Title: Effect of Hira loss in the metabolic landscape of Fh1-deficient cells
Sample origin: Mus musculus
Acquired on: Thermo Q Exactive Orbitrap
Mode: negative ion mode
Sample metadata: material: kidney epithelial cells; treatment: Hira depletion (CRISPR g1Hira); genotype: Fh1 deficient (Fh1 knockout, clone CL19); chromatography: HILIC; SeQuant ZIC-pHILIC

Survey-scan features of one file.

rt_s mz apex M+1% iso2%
147 283.265 5.2e5 23 -
147 189.132 2.5e5 - -
147 227.202 2.1e5 23 -
147 177.092 1.2e5 - -
147 125.097 1.0e5 - -
147 180.034 8.9e4 - -
147 330.172 8.8e4 - -
147 125.900 8.1e4 - -
147 279.234 7.9e4 - -
148 199.008 9.3e4 - -
149 219.171 1.9e5 - -
149 210.114 1.6e5 - -
149 356.172 1.1e5 - -
149 223.134 1.1e5 - -
149 199.134 8.7e4 - -
149 845.575 8.5e4 - -
151 381.204 8.8e5 19 -
151 135.971 8.8e5 - -
151 275.093 2.0e5 - -
151 86.000 1.9e5 - -
151 307.167 1.8e5 - -
151 262.145 1.4e5 - -
151 110.000 1.3e5 - -
151 314.141 1.2e5 - -
151 766.526 1.2e5 51 -
151 93.009 1.1e5 - -
151 805.580 9.8e4 - -
151 166.047 8.1e4 - -
151 764.509 8.0e4 - -
151 190.016 8.0e4 - -
152 293.177 9.4e5 - -
152 116.929 7.0e5 - -
152 763.563 6.9e5 46 16
152 806.593 3.2e5 61 -
152 194.119 3.0e5 - -
152 141.067 2.6e5 - -
152 822.579 2.5e5 - -
152 325.185 2.2e5 - -
152 137.025 1.9e5 - -
152 198.955 1.7e5 - -
152 317.140 1.7e5 - -
152 418.188 1.5e5 - -
152 761.548 1.3e5 - -
152 830.593 1.3e5 52 -
152 163.040 1.2e5 - -
152 872.603 1.2e5 - -
152 255.088 1.1e5 - -
152 235.122 1.1e5 - -
152 178.816 1.0e5 - -
152 776.546 1.0e5 42 -
152 398.183 9.4e4 - -
152 117.929 9.4e4 - -
152 132.868 9.1e4 - -
152 795.559 9.0e4 - -
152 735.532 8.9e4 - -
152 834.587 8.5e4 - -
152 492.347 8.4e4 - -
152 250.124 8.1e4 - -
153 386.183 7.2e5 - -
153 269.104 7.2e5 13 -
153 114.936 7.2e5 - -
153 265.149 6.0e5 15 -
153 848.603 5.0e5 46 -
153 582.343 4.9e5 - -
153 152.072 4.8e5 - -
153 239.093 4.5e5 - -
153 210.077 4.4e5 - -
153 328.156 4.0e5 19 -
153 248.081 3.5e5 - -
153 342.135 3.0e5 - -
153 325.157 2.6e5 - -
153 778.561 2.5e5 - -
153 311.170 2.4e5 - -
153 130.931 2.0e5 - -
153 273.077 1.8e5 - -
153 449.179 1.8e5 - -
153 261.114 1.7e5 - -
153 197.082 1.6e5 - -
153 267.110 1.5e5 - -
153 249.023 1.3e5 - -
153 424.210 1.2e5 - -
153 194.083 1.2e5 - -
153 832.608 1.1e5 - -
153 874.619 9.1e4 - -
153 185.996 8.4e4 - -
153 350.898 8.0e4 - -
153 816.542 7.9e4 - -
154 436.284 1.1e6 20 -
154 227.093 9.1e5 - -
154 621.306 5.0e5 - -
154 252.136 4.2e5 - -
154 193.051 4.0e5 - -
154 480.311 3.8e5 - -
154 116.935 3.3e5 - -
154 317.125 2.0e5 - -
154 270.099 1.6e5 - -
154 385.151 1.4e5 - -
154 293.152 1.2e5 - -
154 312.146 1.1e5 - -
154 187.098 1.1e5 - -
154 196.062 1.0e5 - -
155 226.109 1.1e6 - -
155 173.046 1.1e6 - -
155 213.077 9.8e5 - -
155 134.047 9.7e5 - -
155 599.322 9.3e5 - -
155 153.072 9.2e5 - -
155 243.088 8.1e5 - -
155 211.062 7.1e5 - -
155 117.056 7.0e5 - -
155 224.093 6.8e5 - -
155 181.062 6.4e5 - -
155 110.025 6.4e5 - -
155 236.094 6.4e5 - -
155 254.104 6.4e5 - -
155 597.306 6.3e5 - -
155 114.020 5.9e5 - -
155 143.072 5.8e5 - -
155 99.056 5.1e5 - -
155 83.025 5.0e5 - -
155 109.041 4.9e5 - -
155 73.029 4.7e5 - -
155 448.366 4.7e5 - -
155 123.057 4.6e5 - -
155 260.130 4.3e5 - -
155 107.036 4.1e5 - -
155 171.103 4.0e5 - -
155 79.956 3.8e5 - -
155 157.087 3.7e5 - -
155 111.045 3.6e5 - -
155 170.082 3.4e5 - -
155 132.057 3.2e5 - -
155 215.093 3.2e5 - -
155 158.083 3.0e5 - -
155 125.900 1.7e5 - -
155 196.098 1.5e5 - -
155 145.051 1.5e5 - -
155 134.036 1.3e5 - -
155 252.089 1.3e5 - -
155 198.078 1.3e5 - -
155 148.052 1.2e5 - -
155 258.114 1.2e5 - -
155 79.955 1.2e5 - -
155 141.056 1.2e5 - -
155 99.045 1.1e5 - -
155 154.051 1.1e5 - -
155 91.030 1.0e5 - -
155 180.813 1.0e5 - -
155 82.030 9.6e4 - -
155 149.061 9.2e4 - -
156 85.029 7.7e5 - -
156 185.046 5.9e5 - -
156 123.902 5.5e5 - -
156 156.067 5.1e5 - -
156 177.023 4.2e5 - -
156 201.077 3.1e5 - -
156 127.040 2.2e5 - -
156 125.036 1.7e5 - -
156 203.057 1.7e5 - -
156 454.319 1.6e5 - -
156 170.046 1.5e5 - -
156 164.036 1.4e5 - -
156 143.916 8.8e4 - -
158 352.157 7.0e5 - -
158 357.048 5.0e5 - -
158 105.936 2.9e5 - -
158 137.036 2.7e5 - -
158 136.041 1.8e5 - -
158 426.287 1.8e5 - -
158 191.083 1.4e5 - -
158 378.242 1.3e5 - -
158 219.089 1.2e5 - -
158 92.026 1.0e5 - -
158 503.208 9.7e4 - -
159 133.992 7.3e5 - -
159 145.014 1.4e5 - -
159 138.056 1.3e5 - -
160 345.127 9.9e5 18 -
160 150.056 6.6e5 - -
160 344.131 2.5e5 - -
160 379.155 1.6e5 - -
160 162.023 1.4e5 - -
160 350.018 1.4e5 - -
160 158.046 1.2e5 - -
160 194.046 1.1e5 - -
160 172.062 1.0e5 - -
160 338.173 9.3e4 - -
161 297.110 2.6e5 - -
161 169.850 2.3e5 - -
161 103.040 1.9e5 - -
161 201.088 1.7e5 - -
161 107.934 1.2e5 - -
161 267.092 9.7e4 - -
162 93.035 9.9e5 - -
162 221.094 1.0e5 - -
163 250.037 1.2e5 - -
165 204.067 3.4e5 - -
165 290.064 1.3e5 - -
165 356.111 1.0e5 - -
165 128.030 7.8e4 - -
166 255.089 2.2e5 18 -
166 118.051 1.8e5 - -
166 154.948 1.3e5 - -
166 355.099 1.2e5 - -
167 172.958 8.3e5 - -
167 244.131 1.4e5 - -
167 343.064 1.3e5 - -
167 167.054 8.5e4 - -
167 232.925 8.3e4 - -
168 186.041 1.8e5 - -
168 125.900 1.2e5 - -
169 93.035 1.1e6 - -
169 103.999 8.1e5 - -
169 160.062 6.6e5 9 -
169 252.088 1.9e5 - -
170 128.942 1.3e5 - -
172 111.020 7.3e5 - -
172 86.025 1.7e5 - -
172 167.054 1.1e5 - -
172 110.072 1.1e5 - -
172 219.187 8.5e4 - -
173 179.035 9.8e5 9 -
173 429.192 2.2e5 - -
173 107.050 2.2e5 - -
173 358.119 1.4e5 - -
173 219.102 1.3e5 - -
173 321.081 1.3e5 - -
173 189.034 8.1e4 - -
174 392.070 8.4e5 14 -
174 298.030 4.9e5 16 93
174 146.083 1.6e5 - -
174 128.030 1.6e5 - -
174 445.201 1.4e5 - -
174 318.029 1.4e5 - -
174 254.081 9.6e4 - -
174 244.100 9.5e4 - -
174 399.059 8.6e4 - -
175 322.078 4.4e5 - -
175 88.040 2.8e5 - -
175 400.055 2.5e5 17 -
175 132.013 1.5e5 - -
175 251.068 1.1e5 - -
176 219.172 2.1e5 - -
176 457.220 1.2e5 - -
176 456.237 1.1e5 - -
176 356.103 1.1e5 - -
177 277.018 4.1e5 - -
177 219.165 9.4e4 - -
179 103.999 1.1e6 - -
179 130.051 9.0e5 6 -
179 138.020 9.0e5 - -
179 80.965 3.2e5 - -
180 144.030 1.9e5 - -
180 148.041 1.3e5 - -
180 175.061 1.2e5 - -
181 155.002 2.2e5 - -
181 180.042 2.0e5 - -
181 180.034 1.5e5 - -
181 125.900 1.4e5 - -
181 249.063 1.0e5 - -
182 110.976 7.5e5 - -
183 167.054 1.0e5 - -
184 196.073 3.7e5 - -
186 144.067 2.7e5 - -
186 364.038 1.3e5 - -
186 125.900 9.3e4 - -
187 138.020 8.1e5 - -
187 203.104 1.7e5 - -
187 180.067 1.0e5 - -
188 103.999 9.1e5 - -
188 339.984 1.5e5 - -
188 221.013 1.4e5 - -
189 80.917 2.3e5 - -
190 128.031 2.9e5 - -
190 270.739 1.5e5 - -
191 79.956 1.1e5 - -
191 219.187 9.5e4 - -
192 216.088 2.5e5 - -
192 194.046 1.4e5 - -
192 190.037 1.4e5 - -
194 112.052 8.7e5 - -
194 82.954 6.7e5 - -
194 266.741 4.0e5 - -
195 199.073 1.1e5 - -
196 82.954 1.1e6 - -
196 264.743 1.6e5 - -
196 256.920 1.3e5 - -
196 258.080 9.2e4 - -
196 127.997 8.8e4 - -
196 210.081 8.4e4 - -
196 171.020 8.1e4 - -
197 268.740 3.6e5 - -
197 84.951 3.5e5 - -
197 196.029 2.6e5 - -
197 167.054 1.1e5 - -
197 150.023 1.0e5 - -
197 155.108 9.9e4 - -
198 181.051 9.8e5 12 -
199 142.917 8.2e4 - -
202 89.029 1.8e5 - -
202 145.014 9.0e4 - -
203 89.022 1.0e6 - -
203 340.127 8.7e4 - -
204 140.072 1.1e6 - -
204 93.035 1.0e6 - -
204 138.020 8.1e5 - -
204 80.965 3.2e5 - -
204 217.053 1.9e5 - -
204 211.009 1.7e5 - -
204 224.791 1.5e5 - -
204 240.144 1.5e5 - -
204 173.082 1.1e5 - -
204 199.134 9.9e4 - -
205 115.021 5.9e5 - -
205 192.998 5.0e5 - -
205 133.032 2.3e5 - -
205 190.016 1.6e5 - -
205 114.024 1.4e5 - -
205 125.900 1.2e5 - -
206 187.049 9.4e5 14 72
206 187.034 4.1e5 - -
206 128.031 3.5e5 - -
206 287.990 3.2e5 - -
206 303.001 3.1e5 - -
206 348.953 3.0e5 - -
206 322.041 2.3e5 - -
206 252.885 2.1e5 - -
206 271.975 2.1e5 - -
206 244.064 1.6e5 - -
206 235.073 1.6e5 - -
206 192.067 1.4e5 - -
206 312.973 1.3e5 - -
206 192.002 1.2e5 - -
206 210.077 1.2e5 - -
206 336.899 1.2e5 - -
206 290.116 1.1e5 - -
206 449.179 1.1e5 - -
208 147.045 9.6e5 12 -
208 194.906 7.6e5 - -
208 136.992 7.4e5 - -
208 215.057 5.1e5 6 -
208 269.980 3.8e5 - -
208 187.073 3.3e5 - -
208 366.964 3.2e5 14 -
208 375.160 2.8e5 - -
208 315.097 2.7e5 - -
208 115.921 2.5e5 - -
208 351.133 2.3e5 - -
208 254.883 2.2e5 - -
208 358.078 1.7e5 - -
208 479.221 1.7e5 - -
208 307.167 1.7e5 - -
208 461.161 1.5e5 - -
208 353.116 1.5e5 - -
208 141.003 1.4e5 - -
208 195.906 1.4e5 - -
208 419.012 1.3e5 - -
208 194.119 1.2e5 - -
208 126.905 1.2e5 - -
208 344.151 1.2e5 - -
208 272.884 1.1e5 - -
209 222.792 2.6e5 - -
209 222.045 2.6e5 - -
209 342.136 2.4e5 - -
209 238.128 2.3e5 - -
209 379.979 2.2e5 - -
209 89.002 1.9e5 - -
209 325.156 1.6e5 - -
209 220.793 1.5e5 - -
209 259.083 1.3e5 - -
209 245.067 1.3e5 - -
209 196.098 1.2e5 - -
209 382.207 1.1e5 - -
209 272.973 1.0e5 - -
209 255.088 1.0e5 - -
209 257.067 1.0e5 - -
209 176.844 9.6e4 - -
209 252.136 9.6e4 - -
209 260.060 9.3e4 - -
209 263.095 9.2e4 - -
209 317.125 9.0e4 - -
209 208.935 8.3e4 - -
210 233.084 6.5e5 - -
210 189.058 3.1e5 - -
210 408.142 2.9e5 - -
210 243.063 2.3e5 - -
210 232.088 2.3e5 - -
210 343.064 2.3e5 - -
210 386.183 2.2e5 - -
210 165.069 1.7e5 - -
210 118.051 1.4e5 - -
210 322.989 1.4e5 - -
210 203.068 1.3e5 - -
210 275.094 1.3e5 - -
210 189.077 1.1e5 - -
210 317.140 1.1e5 - -
210 231.051 8.3e4 - -
211 306.059 6.5e5 14 -
211 170.102 1.4e5 - -
211 125.900 1.4e5 - -
